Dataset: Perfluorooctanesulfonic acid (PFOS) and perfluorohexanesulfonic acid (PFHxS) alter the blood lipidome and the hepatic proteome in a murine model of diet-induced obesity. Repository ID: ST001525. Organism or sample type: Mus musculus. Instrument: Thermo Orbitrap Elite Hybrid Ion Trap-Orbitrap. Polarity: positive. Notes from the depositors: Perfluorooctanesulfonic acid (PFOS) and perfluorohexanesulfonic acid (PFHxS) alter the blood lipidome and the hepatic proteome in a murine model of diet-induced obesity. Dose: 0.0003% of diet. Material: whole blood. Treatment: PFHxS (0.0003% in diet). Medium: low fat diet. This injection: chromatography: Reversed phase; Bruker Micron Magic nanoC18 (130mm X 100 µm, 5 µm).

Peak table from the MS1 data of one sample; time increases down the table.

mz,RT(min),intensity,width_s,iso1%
595.154,22.54,2.6e3,248,-
523.133,22.54,9.8e2,121,-
550.217,22.54,6.7e2,31,-
683.841,22.56,1.2e3,11,-
616.140,22.56,9.5e2,47,-
624.236,22.56,7.1e2,67,-
681.038,22.56,6.6e2,13,-
737.436,22.65,8.6e2,21,-
441.298,22.65,7.7e2,125,-
454.867,22.65,7.7e2,8,-
622.364,22.67,7.2e2,21,-
675.380,22.71,1.1e4,15,37
543.301,22.71,2.1e3,15,-
565.283,22.71,2.0e3,15,32
499.275,22.71,1.1e3,16,-
540.160,22.71,7.0e2,62,-
832.821,22.78,8.3e2,33,-
635.385,22.81,5.7e3,12,32
657.367,22.84,4.2e3,9,25
525.288,22.84,7.0e2,29,-
443.765,22.93,8.2e2,17,-
435.251,22.97,8.1e2,32,-
473.215,23.02,7.3e2,30,-
351.189,23.04,6.7e2,10,-
430.888,23.07,3.4e3,13,-
432.885,23.07,3.1e3,9,-
428.891,23.07,1.6e3,16,-
434.882,23.07,1.4e3,10,-
452.870,23.07,9.8e2,15,-
680.704,23.07,9.2e2,27,117
431.092,23.07,8.1e2,15,-
454.867,23.07,6.3e2,14,-
507.102,23.10,7.7e2,18,-
509.874,23.10,6.6e2,61,-
609.309,23.14,2.0e3,13,32
360.207,23.14,1.1e3,13,-
604.354,23.14,8.7e2,15,-
652.146,23.14,7.2e2,23,-
633.370,23.14,6.5e2,12,-
719.406,23.19,5.9e3,12,33
741.388,23.19,5.8e3,12,35
587.327,23.19,2.3e3,15,34
543.301,23.19,1.8e3,13,27
565.283,23.19,1.7e3,13,32
371.198,23.19,8.0e2,8,-
760.220,23.22,6.7e2,15,-
468.255,23.24,9.1e2,26,-
498.782,23.24,6.1e2,12,-
393.298,23.26,2.6e3,55,-
625.177,23.26,1.2e3,9,-
465.778,23.26,1.1e3,27,59
600.868,23.26,6.1e2,18,-
696.438,23.29,6.7e3,10,31
692.406,23.29,2.6e3,10,27
647.158,23.29,2.2e3,12,38
457.766,23.29,8.6e2,12,-
569.315,23.29,7.4e2,15,-
525.288,23.29,6.9e2,13,-
601.087,23.29,6.7e2,31,-
679.411,23.31,3.3e3,10,34
701.393,23.31,2.2e3,10,31
697.362,23.31,1.3e3,19,-
457.264,23.39,1.6e3,25,-
476.769,23.39,9.4e2,12,-
624.236,23.39,8.3e2,12,-
479.246,23.41,7.2e2,33,64
566.428,23.47,1.3e3,12,37
498.782,23.54,8.1e2,21,-
418.995,23.54,6.3e2,30,-
645.849,23.57,1.3e3,134,-
518.317,23.57,9.1e2,23,-
404.202,23.57,7.0e2,11,-
501.260,23.59,1.4e3,21,57
490.269,23.59,1.2e3,18,-
648.380,23.59,9.5e2,16,-
780.459,23.62,6.8e3,11,29
763.432,23.62,2.9e3,11,38
479.278,23.62,2.9e3,19,52
785.414,23.62,2.6e3,10,37
631.353,23.62,1.8e3,13,38
487.791,23.62,1.6e3,19,63
393.211,23.62,1.1e3,12,-
565.283,23.62,8.7e2,16,-
401.193,23.62,7.6e2,7,-
781.443,23.62,7.1e2,63,-
399.245,23.62,6.0e2,22,-
653.336,23.64,1.8e3,11,31
587.327,23.64,1.5e3,12,44
543.301,23.64,1.1e3,16,-
382.220,23.64,1.0e3,13,-
383.204,23.68,5.1e3,40,26
365.105,23.68,9.3e2,69,-
390.733,23.68,8.1e2,11,-
730.827,23.68,7.1e2,48,-
498.251,23.70,8.2e2,15,-
740.464,23.74,3.4e3,12,38
736.433,23.74,1.5e3,12,37
723.437,23.74,1.4e3,13,-
745.419,23.74,9.9e2,13,-
515.891,23.74,9.7e2,38,-
838.838,23.74,8.0e2,82,-
381.225,23.77,8.0e2,34,-
589.845,23.77,6.9e2,21,-
741.388,23.77,6.5e2,16,-
569.314,23.79,7.6e2,26,-
633.143,23.82,3.1e3,12,35
611.161,23.82,1.1e3,12,-
430.888,23.86,4.4e3,10,-
432.885,23.86,3.7e3,7,-
428.891,23.86,2.1e3,20,-
434.883,23.86,2.0e3,7,-
454.867,23.86,1.7e3,17,-
452.870,23.86,1.6e3,14,-
450.873,23.86,7.9e2,21,-
523.774,23.90,1.1e3,18,-
542.277,23.90,7.6e2,14,-
520.795,23.92,1.3e3,17,-
518.317,23.92,1.1e3,12,52
353.193,23.92,6.7e2,43,-
825.469,23.95,8.7e2,28,-
509.804,23.97,2.8e3,18,62
512.282,23.97,2.0e3,15,57
520.264,23.97,1.3e3,14,-
903.444,23.97,6.1e2,17,-
501.291,24.00,3.7e3,17,50
465.282,24.00,8.6e2,36,-
521.297,24.00,7.5e2,18,-
565.071,24.00,6.5e2,21,-
423.206,24.00,6.1e2,9,-
824.485,24.02,3.0e3,9,38
523.273,24.02,2.0e3,17,-
404.233,24.02,1.1e3,10,-
412.746,24.02,1.1e3,12,-
829.441,24.02,9.0e2,9,-
510.807,24.02,7.6e2,11,-
426.215,24.02,7.3e2,7,-
807.459,24.05,1.5e3,10,45
675.380,24.05,1.1e3,13,41
697.362,24.05,9.7e2,13,-
520.766,24.05,7.4e2,13,-
415.224,24.05,6.3e2,7,-
767.464,24.14,7.6e2,11,-
784.490,24.17,1.2e3,11,-
523.304,24.25,6.1e3,20,53
545.286,24.25,2.6e3,20,39
542.277,24.25,1.5e3,17,44
531.817,24.32,5.0e3,15,59
534.295,24.32,3.0e3,18,37
540.330,24.32,2.2e3,15,49
604.800,24.32,6.9e2,10,-
542.808,24.34,2.3e3,15,46
923.816,24.34,6.9e2,85,-
431.092,24.36,7.0e2,48,-
904.107,24.36,6.2e2,18,-
741.388,24.39,7.1e2,12,-
550.218,24.39,6.3e2,25,-
868.511,24.41,1.1e3,8,-
434.759,24.41,9.9e2,12,-
675.380,24.41,9.8e2,15,-
653.335,24.41,6.7e2,19,-
391.209,24.45,3.3e3,20,-
448.228,24.45,7.2e2,8,-
655.884,24.45,6.7e2,15,-
426.247,24.45,6.0e2,6,-
393.225,24.51,1.7e3,52,28
533.191,24.51,6.9e2,10,-
564.792,24.53,1.2e3,16,-
913.521,24.53,1.1e3,62,52
828.516,24.53,7.4e2,9,-
869.495,24.57,9.5e2,32,-
452.870,24.57,9.1e2,21,-
454.868,24.57,8.4e2,9,-
626.813,24.57,7.9e2,29,-
935.504,24.57,7.1e2,32,-
553.830,24.59,7.8e3,16,64
556.308,24.59,5.0e3,16,57
567.299,24.59,3.4e3,17,64
430.888,24.59,3.3e3,8,60
432.885,24.59,2.4e3,25,-
428.891,24.59,1.9e3,8,-
434.882,24.59,1.3e3,7,-
381.188,24.59,1.2e3,38,-
371.315,24.59,7.9e2,40,-
607.309,24.59,7.7e2,66,-
360.032,24.59,7.1e2,14,-
395.204,24.59,6.4e2,18,-
564.821,24.62,3.9e3,16,56
562.343,24.62,2.9e3,16,48
564.290,24.62,1.9e3,16,-
590.315,24.62,8.2e2,10,-
624.335,24.62,7.5e2,17,-
832.821,24.68,6.8e2,28,-
615.822,24.68,6.3e2,45,-
393.298,24.71,2.4e3,36,25
351.178,24.71,1.0e3,36,-
456.772,24.76,1.1e3,9,-
448.259,24.76,8.1e2,15,-
763.432,24.76,6.5e2,28,-
719.406,24.79,8.3e2,20,-
652.145,24.79,8.2e2,60,-
